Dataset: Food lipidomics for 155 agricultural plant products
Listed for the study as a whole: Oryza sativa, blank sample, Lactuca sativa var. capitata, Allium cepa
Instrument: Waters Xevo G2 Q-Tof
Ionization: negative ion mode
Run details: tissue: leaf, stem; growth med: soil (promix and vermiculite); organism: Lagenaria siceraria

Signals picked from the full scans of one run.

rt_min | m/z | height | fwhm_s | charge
4.89 | 180.842 | 6.2e2 | 3 | -
4.89 | 124.053 | 4.6e2 | 2 | -
4.89 | 1017.686 | 6.0e2 | 5 | 1
4.89 | 953.515 | 4.1e2 | 2 | -
4.89 | 801.545 | 4.1e2 | 3 | -
4.90 | 758.613 | 6.4e2 | 3 | 1
4.90 | 874.594 | 6.1e2 | 3 | -
4.90 | 853.605 | 4.3e2 | 2 | -
4.90 | 814.549 | 3.4e2 | 3 | -
4.90 | 159.973 | 2.9e2 | 3 | -
4.90 | 1012.568 | 2.6e2 | 2 | -
4.90 | 955.544 | 2.5e2 | 3 | -
4.90 | 822.552 | 3.8e2 | 4 | -
4.90 | 747.518 | 2.4e2 | 3 | -
4.90 | 1034.663 | 2.0e2 | 3 | -
4.91 | 697.487 | 3.4e2 | 3 | -
4.92 | 671.474 | 6.1e2 | 6 | -
4.92 | 824.544 | 4.7e2 | 9 | -
4.92 | 691.441 | 3.9e2 | 2 | -
4.92 | 805.586 | 2.1e2 | 3 | -
4.92 | 439.420 | 4.8e2 | 4 | -
4.92 | 819.549 | 3.3e2 | 3 | -
4.92 | 898.580 | 2.6e2 | 2 | -
4.93 | 801.565 | 2.3e2 | 5 | -
4.94 | 858.623 | 4.8e2 | 5 | -
4.94 | 927.634 | 4.4e2 | 5 | -
4.94 | 199.810 | 4.3e2 | 3 | -
4.94 | 827.575 | 2.7e2 | 3 | -
4.94 | 878.558 | 2.1e2 | 3 | -
4.94 | 381.371 | 3.8e2 | 3 | -
4.94 | 862.634 | 3.5e2 | 4 | -
4.94 | 320.719 | 3.4e2 | 2 | -
4.94 | 695.472 | 3.3e2 | 3 | -
4.94 | 800.550 | 3.2e2 | 4 | -
4.94 | 142.883 | 2.3e2 | 5 | -
4.95 | 939.545 | 4.6e2 | 4 | -
4.95 | 912.680 | 4.0e2 | 5 | -
4.95 | 849.593 | 3.2e2 | 3 | -
4.96 | 949.537 | 2.1e2 | 5 | -
4.96 | 954.510 | 6.8e2 | 3 | -
4.96 | 1112.505 | 2.7e2 | 3 | -
4.96 | 876.623 | 2.3e2 | 3 | -
4.96 | 958.649 | 2.1e2 | 3 | -
4.97 | 1049.507 | 7.2e2 | 3 | -
4.97 | 381.378 | 5.0e2 | 3 | -
4.97 | 886.597 | 3.9e2 | 4 | -
4.97 | 859.619 | 3.2e2 | 3 | -
4.97 | 976.735 | 2.0e2 | 2 | -
4.98 | 925.494 | 4.2e2 | 5 | 1
4.98 | 761.638 | 2.7e2 | 3 | -
4.98 | 903.667 | 2.4e2 | 5 | -
4.98 | 836.609 | 6.9e2 | 5 | 1
4.98 | 1014.540 | 3.9e2 | 5 | -
4.98 | 797.602 | 2.7e2 | 4 | -
4.98 | 106.041 | 2.2e2 | 9 | -
4.99 | 195.813 | 6.3e2 | 9 | -
4.99 | 670.454 | 4.4e2 | 4 | -
4.99 | 101.937 | 2.2e2 | 3 | -
4.99 | 734.565 | 2.2e2 | 3 | -
4.99 | 123.057 | 2.0e2 | 8 | -
4.99 | 1011.557 | 5.7e2 | 3 | -
4.99 | 803.576 | 4.4e2 | 5 | -
4.99 | 955.519 | 4.1e2 | 2 | -
4.99 | 137.008 | 2.5e2 | 3 | -
4.99 | 672.473 | 2.2e2 | 3 | -
4.99 | 693.452 | 4.3e2 | 1 | -
4.99 | 1013.550 | 3.4e2 | 4 | -
4.99 | 972.562 | 3.3e2 | 3 | -
4.99 | 858.627 | 2.2e2 | 2 | -
5.00 | 768.569 | 5.7e2 | 6 | -
5.00 | 900.616 | 3.4e2 | 3 | -
5.00 | 142.881 | 2.8e2 | 4 | -
5.00 | 995.534 | 2.4e2 | 7 | -
5.00 | 144.880 | 5.0e2 | 2 | -
5.00 | 822.572 | 4.5e2 | 2 | -
5.00 | 594.443 | 4.1e2 | 3 | -
5.00 | 886.669 | 2.8e2 | 5 | -
5.00 | 888.545 | 2.8e2 | 2 | -
5.00 | 121.041 | 2.6e2 | 3 | -
5.01 | 777.618 | 7.4e2 | 2 | -
5.01 | 996.713 | 5.5e2 | 3 | -
5.01 | 974.532 | 2.8e2 | 4 | -
5.01 | 819.554 | 2.6e2 | 2 | -
5.01 | 733.567 | 2.5e2 | 1 | -
5.01 | 1111.509 | 2.5e2 | 2 | -
5.01 | 1003.539 | 1.9e2 | 2 | -
5.02 | 195.811 | 6.2e2 | 2 | -
5.02 | 137.037 | 3.1e2 | 3 | -
5.02 | 825.561 | 2.4e2 | 2 | -
5.02 | 322.720 | 2.3e2 | 5 | -
5.02 | 144.923 | 2.1e2 | 4 | -
5.02 | 1014.512 | 4.8e2 | 2 | -
5.02 | 996.727 | 5.3e2 | 3 | 1
5.02 | 828.583 | 4.6e2 | 2 | -
5.02 | 826.577 | 4.1e2 | 3 | -
5.02 | 947.581 | 2.1e2 | 2 | -
5.02 | 769.574 | 2.0e2 | 3 | -
5.03 | 691.439 | 6.0e2 | 3 | 1
5.03 | 938.522 | 3.7e2 | 1 | -
5.03 | 776.633 | 7.1e2 | 2 | -
5.03 | 854.603 | 6.8e2 | 2 | -
5.03 | 973.538 | 2.9e2 | 1 | -
5.03 | 1009.539 | 2.8e2 | 2 | -
5.03 | 1038.541 | 2.6e2 | 2 | -
5.04 | 137.010 | 4.8e2 | 3 | -
5.04 | 859.628 | 3.9e2 | 2 | -
5.04 | 986.514 | 3.3e2 | 3 | -
5.04 | 1084.514 | 3.0e2 | 2 | -
5.04 | 868.643 | 3.0e2 | 2 | -
5.04 | 782.574 | 2.8e2 | 4 | -
5.04 | 320.719 | 2.5e2 | 4 | -
5.04 | 951.516 | 6.6e2 | 3 | -
5.04 | 671.465 | 6.0e2 | 6 | -
5.04 | 831.597 | 4.3e2 | 6 | -
5.04 | 927.630 | 4.0e2 | 1 | -
5.04 | 693.465 | 4.8e2 | 2 | -
5.04 | 987.539 | 2.5e2 | 2 | -
5.04 | 775.627 | 2.5e2 | 2 | -
5.04 | 783.576 | 2.3e2 | 3 | -
5.04 | 814.562 | 2.1e2 | 4 | 1
5.04 | 822.530 | 2.0e2 | 1 | -
5.05 | 829.668 | 6.1e2 | 2 | -
5.05 | 760.626 | 4.8e2 | 5 | -
5.05 | 1037.540 | 3.9e2 | 2 | -
5.05 | 893.676 | 4.1e2 | 3 | -
5.05 | 844.583 | 3.4e2 | 2 | -
5.05 | 1008.540 | 3.4e2 | 3 | -
5.05 | 946.598 | 3.0e2 | 4 | -
5.05 | 1111.516 | 2.9e2 | 2 | -
5.05 | 134.036 | 2.4e2 | 2 | -
5.06 | 987.505 | 7.4e2 | 2 | -
5.06 | 926.639 | 5.2e2 | 3 | -
5.06 | 952.533 | 4.3e2 | 2 | -
5.06 | 1015.526 | 3.9e2 | 4 | -
5.06 | 1001.542 | 2.4e2 | 2 | -
5.06 | 943.652 | 2.4e2 | 3 | -
5.07 | 877.679 | 3.0e2 | 4 | -
5.07 | 942.669 | 3.0e2 | 3 | -
5.07 | 1011.522 | 6.9e2 | 3 | -
5.07 | 992.536 | 3.9e2 | 3 | -
5.07 | 1021.531 | 3.0e2 | 2 | -
5.07 | 137.035 | 1.9e2 | 2 | -
5.08 | 691.429 | 4.5e2 | 2 | -
5.08 | 853.610 | 3.4e2 | 2 | -
5.08 | 322.714 | 2.5e2 | 4 | -
5.08 | 109.039 | 7.0e2 | 2 | -
5.08 | 800.541 | 4.3e2 | 5 | -
5.08 | 927.612 | 2.7e2 | 3 | -
5.09 | 995.546 | 5.4e2 | 2 | -
5.09 | 868.632 | 3.4e2 | 1 | -
5.09 | 913.686 | 2.7e2 | 3 | -
5.09 | 1033.661 | 2.5e2 | 3 | -
5.09 | 967.536 | 2.4e2 | 2 | -
5.09 | 219.848 | 2.4e2 | 5 | -
5.09 | 1005.488 | 4.6e2 | 2 | -
5.09 | 1011.558 | 3.8e2 | 3 | -
5.09 | 854.593 | 3.3e2 | 3 | -
5.10 | 826.545 | 3.0e2 | 3 | -
5.10 | 136.053 | 2.9e2 | 1 | -
5.10 | 1045.703 | 2.3e2 | 3 | -
5.10 | 973.524 | 5.7e2 | 6 | -
5.10 | 1012.550 | 4.7e2 | 1 | -
5.10 | 944.507 | 4.0e2 | 4 | 1
5.10 | 988.513 | 3.9e2 | 4 | -
5.10 | 801.563 | 2.8e2 | 2 | -
5.11 | 1083.517 | 4.8e2 | 1 | 1
5.11 | 1111.478 | 3.2e2 | 1 | -
5.11 | 543.468 | 2.3e2 | 4 | -
5.11 | 1000.515 | 5.4e2 | 1 | -
5.11 | 767.564 | 4.2e2 | 2 | -
5.11 | 1068.531 | 4.2e2 | 7 | -
5.11 | 855.577 | 2.9e2 | 3 | -
5.11 | 159.976 | 2.6e2 | 2 | -
5.11 | 927.646 | 2.0e2 | 1 | -
5.12 | 790.639 | 6.2e2 | 4 | -
5.12 | 996.522 | 2.4e2 | 5 | -
5.12 | 857.628 | 1.9e2 | 1 | -
5.12 | 142.881 | 5.6e2 | 1 | -
5.12 | 1015.526 | 4.6e2 | 3 | -
5.12 | 962.503 | 2.8e2 | 2 | -
5.12 | 804.582 | 2.5e2 | 3 | -
5.12 | 693.450 | 6.1e2 | 8 | -
5.12 | 1083.499 | 5.0e2 | 2 | -
5.12 | 774.592 | 2.9e2 | 3 | -
5.12 | 121.039 | 2.6e2 | 4 | -
5.13 | 856.606 | 4.6e2 | 4 | -
5.13 | 859.634 | 3.8e2 | 2 | -
5.13 | 1067.517 | 3.6e2 | 4 | -
5.13 | 833.601 | 3.3e2 | 2 | -
5.13 | 1037.507 | 2.9e2 | 2 | -
5.13 | 854.585 | 2.9e2 | 2 | -
5.13 | 945.491 | 2.8e2 | 2 | -
5.13 | 968.497 | 2.3e2 | 2 | -
5.13 | 106.039 | 2.3e2 | 2 | -
5.13 | 984.539 | 3.9e2 | 3 | -
5.13 | 1021.504 | 3.4e2 | 3 | -
5.13 | 596.453 | 3.2e2 | 2 | -
5.13 | 996.552 | 2.6e2 | 3 | -
5.14 | 791.638 | 3.4e2 | 2 | -
5.14 | 1111.521 | 2.6e2 | 2 | -
5.14 | 1008.544 | 2.3e2 | 2 | -
5.14 | 927.615 | 1.9e2 | 2 | -
5.14 | 957.520 | 1.9e2 | 3 | -
5.14 | 1009.539 | 3.6e2 | 2 | -
5.14 | 824.546 | 3.4e2 | 4 | -
5.14 | 1068.511 | 2.9e2 | 6 | -
5.14 | 1016.502 | 2.1e2 | 4 | -
5.14 | 963.491 | 1.9e2 | 2 | -
5.14 | 841.574 | 7.0e2 | 3 | -
5.14 | 959.493 | 6.8e2 | 5 | -
5.14 | 670.461 | 4.2e2 | 5 | -
5.14 | 814.574 | 2.9e2 | 3 | -
5.14 | 826.560 | 2.9e2 | 4 | -
5.14 | 1038.535 | 2.3e2 | 3 | -
5.14 | 967.534 | 2.3e2 | 1 | -
5.14 | 255.824 | 2.1e2 | 2 | -
5.15 | 828.569 | 3.8e2 | 2 | -
5.15 | 611.560 | 2.2e2 | 3 | -
5.15 | 199.803 | 5.4e2 | 4 | -
5.15 | 695.455 | 4.5e2 | 2 | -
5.15 | 1085.502 | 3.1e2 | 4 | -
5.15 | 299.200 | 3.0e2 | 3 | -
5.15 | 767.555 | 2.6e2 | 3 | -
5.15 | 985.532 | 2.0e2 | 2 | -
5.16 | 877.629 | 5.9e2 | 4 | -
5.16 | 599.527 | 3.4e2 | 2 | -
5.16 | 844.608 | 3.3e2 | 3 | -
5.16 | 723.535 | 2.8e2 | 1 | -
5.16 | 1010.553 | 2.6e2 | 6 | -
5.16 | 134.891 | 3.6e2 | 2 | -
5.16 | 1021.470 | 3.4e2 | 5 | -
5.16 | 1097.510 | 2.6e2 | 3 | -
5.16 | 691.437 | 2.2e2 | 3 | -
5.17 | 973.545 | 3.8e2 | 7 | -
5.17 | 860.629 | 3.2e2 | 7 | -
5.17 | 148.050 | 3.0e2 | 3 | -
5.17 | 900.588 | 3.7e2 | 4 | -
5.17 | 902.563 | 3.1e2 | 3 | -
5.17 | 1027.478 | 2.0e2 | 5 | -
5.17 | 847.585 | 2.0e2 | 3 | -
5.18 | 671.466 | 4.4e2 | 6 | -
5.18 | 1084.507 | 3.4e2 | 2 | -
5.18 | 123.054 | 2.8e2 | 7 | -
5.18 | 972.709 | 2.1e2 | 4 | -
5.19 | 1011.572 | 5.8e2 | 11 | -
5.19 | 107.025 | 2.0e2 | 3 | -
5.21 | 652.589 | 5.8e2 | 3 | -
5.22 | 134.895 | 4.1e2 | 6 | -
5.22 | 960.555 | 2.9e2 | 10 | -
5.24 | 1010.478 | 3.2e2 | 9 | 1
5.24 | 1030.568 | 3.1e2 | 8 | -
5.24 | 1009.553 | 2.7e2 | 15 | -
5.26 | 1038.470 | 6.4e2 | 11 | -
5.26 | 992.537 | 6.1e2 | 10 | -
5.26 | 221.846 | 4.1e2 | 6 | -
5.26 | 1084.406 | 3.8e2 | 9 | -
5.26 | 1016.553 | 2.5e2 | 12 | -
5.26 | 1050.536 | 2.5e2 | 10 | -
5.28 | 941.208 | 6.3e2 | 5 | -
5.28 | 1020.520 | 4.5e2 | 9 | -
5.28 | 257.820 | 3.0e2 | 8 | -
5.30 | 1079.395 | 6.0e2 | 9 | -
5.30 | 1031.550 | 4.6e2 | 8 | 1
5.30 | 961.558 | 4.1e2 | 11 | 1
5.30 | 903.711 | 3.3e2 | 7 | -
5.32 | 986.544 | 5.6e2 | 9 | -
5.32 | 993.543 | 5.5e2 | 12 | -
5.32 | 985.547 | 4.4e2 | 10 | -
5.32 | 1058.595 | 2.8e2 | 10 | -
5.32 | 1061.569 | 2.5e2 | 12 | -
5.32 | 1049.579 | 1.9e2 | 8 | -
5.35 | 968.538 | 4.0e2 | 8 | -
5.35 | 1027.565 | 3.8e2 | 6 | -
5.35 | 1061.594 | 3.6e2 | 6 | -
5.35 | 798.599 | 3.5e2 | 5 | -
5.35 | 1074.587 | 3.4e2 | 4 | -
5.35 | 961.541 | 3.1e2 | 9 | -
5.35 | 963.543 | 2.7e2 | 7 | -
5.35 | 1096.492 | 2.0e2 | 7 | -
5.37 | 1021.552 | 6.0e2 | 11 | -
5.37 | 1013.556 | 5.9e2 | 12 | -
5.37 | 930.498 | 4.2e2 | 5 | -
5.37 | 1035.578 | 3.1e2 | 5 | -
5.39 | 1046.706 | 4.4e2 | 3 | -
5.39 | 769.587 | 2.4e2 | 6 | -
5.39 | 885.638 | 2.5e2 | 3 | -
5.41 | 871.612 | 3.9e2 | 3 | -
5.41 | 841.586 | 3.4e2 | 3 | -
5.42 | 199.806 | 5.0e2 | 2 | -
5.42 | 299.206 | 4.1e2 | 5 | -
5.42 | 988.677 | 3.3e2 | 3 | -
5.42 | 670.454 | 3.1e2 | 3 | -
5.42 | 915.674 | 2.4e2 | 4 | -
5.42 | 987.656 | 5.1e2 | 3 | -
5.42 | 953.517 | 4.9e2 | 3 | -
5.42 | 989.522 | 4.4e2 | 3 | -
5.42 | 219.844 | 4.1e2 | 3 | -
5.42 | 987.516 | 3.2e2 | 2 | -
5.42 | 717.604 | 3.0e2 | 4 | -
5.42 | 763.598 | 2.5e2 | 4 | -
5.42 | 902.627 | 2.2e2 | 4 | -
5.42 | 762.623 | 2.1e2 | 2 | -
5.43 | 691.436 | 4.6e2 | 6 | 1
5.43 | 700.613 | 4.4e2 | 3 | -
5.43 | 134.896 | 4.3e2 | 2 | -
5.43 | 854.588 | 3.7e2 | 3 | -
5.43 | 672.475 | 2.5e2 | 3 | -
5.43 | 693.451 | 7.0e2 | 4 | -
5.43 | 1006.518 | 3.4e2 | 2 | -
5.43 | 916.679 | 1.9e2 | 4 | -
5.43 | 672.569 | 7.2e2 | 3 | 1
5.43 | 924.655 | 4.8e2 | 4 | -
5.43 | 200.860 | 3.5e2 | 4 | -
5.43 | 182.835 | 2.0e2 | 2 | -
5.44 | 922.641 | 5.6e2 | 2 | -
5.44 | 707.519 | 5.0e2 | 2 | -
5.44 | 840.584 | 3.8e2 | 8 | -
5.44 | 806.607 | 3.1e2 | 3 | -
5.44 | 134.034 | 2.6e2 | 2 | -
5.44 | 713.613 | 6.8e2 | 4 | -
5.44 | 703.586 | 5.6e2 | 1 | 1
5.44 | 486.469 | 5.2e2 | 3 | -
5.44 | 940.675 | 4.8e2 | 5 | -
5.44 | 695.472 | 4.3e2 | 2 | -
5.44 | 927.477 | 3.9e2 | 1 | -
5.44 | 219.847 | 3.7e2 | 3 | -
5.44 | 120.055 | 2.9e2 | 2 | -
5.44 | 1052.509 | 2.4e2 | 2 | -
5.44 | 996.587 | 2.4e2 | 3 | -
5.44 | 180.861 | 2.3e2 | 3 | -
5.44 | 142.884 | 2.2e2 | 3 | -
5.44 | 855.598 | 2.0e2 | 2 | -
5.45 | 824.663 | 7.3e2 | 5 | -
5.45 | 840.571 | 6.9e2 | 4 | -
5.45 | 955.535 | 5.8e2 | 2 | -
5.45 | 804.662 | 5.1e2 | 2 | -
5.45 | 915.700 | 3.1e2 | 2 | -
5.45 | 1012.569 | 2.9e2 | 5 | -
5.45 | 910.680 | 2.8e2 | 3 | -
5.45 | 667.621 | 2.3e2 | 2 | -
5.45 | 830.594 | 4.2e2 | 3 | -
5.45 | 761.592 | 4.0e2 | 2 | -
5.45 | 674.571 | 3.5e2 | 2 | -
5.45 | 824.549 | 2.5e2 | 3 | -
5.45 | 826.671 | 5.6e2 | 1 | -
5.45 | 923.636 | 4.8e2 | 4 | -
5.45 | 703.595 | 4.1e2 | 3 | -
5.45 | 801.591 | 3.4e2 | 2 | -
5.45 | 952.525 | 3.2e2 | 1 | 1
5.45 | 701.595 | 3.1e2 | 2 | -
5.45 | 142.878 | 2.2e2 | 3 | -
5.45 | 159.976 | 2.1e2 | 12 | -
5.45 | 798.569 | 2.1e2 | 3 | -
5.46 | 827.589 | 7.0e2 | 4 | 1
5.46 | 666.601 | 6.8e2 | 2 | -
5.46 | 693.459 | 5.2e2 | 2 | -
5.46 | 909.694 | 3.4e2 | 4 | -
5.46 | 982.531 | 3.4e2 | 1 | -
5.46 | 221.844 | 3.8e2 | 2 | -
5.47 | 922.641 | 5.8e2 | 2 | -
5.47 | 801.608 | 4.5e2 | 1 | -
5.47 | 1077.735 | 1.9e2 | 3 | -
5.47 | 199.808 | 4.6e2 | 3 | -
5.47 | 320.717 | 3.4e2 | 5 | -
5.47 | 704.576 | 3.2e2 | 2 | -
5.47 | 976.744 | 3.1e2 | 5 | -
5.47 | 1052.529 | 1.9e2 | 2 | -
5.48 | 493.462 | 5.3e2 | 3 | -
5.48 | 797.599 | 3.9e2 | 3 | -
5.48 | 908.704 | 3.1e2 | 1 | -
5.48 | 1000.748 | 2.7e2 | 2 | -
5.48 | 990.527 | 2.6e2 | 2 | -
5.48 | 910.694 | 2.2e2 | 2 | -
5.48 | 939.661 | 2.2e2 | 2 | -
5.48 | 1005.552 | 2.0e2 | 1 | -
5.48 | 942.601 | 2.1e2 | 2 | -
5.48 | 486.465 | 4.9e2 | 2 | -
5.48 | 987.650 | 3.2e2 | 2 | -
5.49 | 803.575 | 6.2e2 | 2 | -
5.49 | 691.434 | 4.5e2 | 3 | -
5.49 | 800.554 | 4.3e2 | 2 | -
5.49 | 857.606 | 4.0e2 | 4 | -
5.49 | 1072.713 | 3.0e2 | 1 | -
5.49 | 867.637 | 7.1e2 | 3 | -
5.49 | 881.639 | 5.7e2 | 4 | -
5.49 | 671.467 | 5.3e2 | 3 | -
5.49 | 856.600 | 4.4e2 | 1 | -
5.49 | 1002.728 | 3.6e2 | 4 | -
5.50 | 801.616 | 4.3e2 | 5 | -
5.50 | 1050.731 | 5.8e2 | 5 | 1
5.50 | 106.040 | 4.0e2 | 2 | -
5.50 | 898.643 | 2.4e2 | 2 | -
5.50 | 859.605 | 2.1e2 | 4 | -
5.51 | 136.050 | 2.4e2 | 6 | -
5.51 | 1088.723 | 2.3e2 | 4 | -
5.51 | 1000.554 | 2.1e2 | 3 | -
5.52 | 897.573 | 4.1e2 | 7 | -
5.52 | 409.406 | 2.7e2 | 6 | -
5.52 | 1036.541 | 2.4e2 | 4 | -
5.53 | 954.659 | 7.2e2 | 4 | -
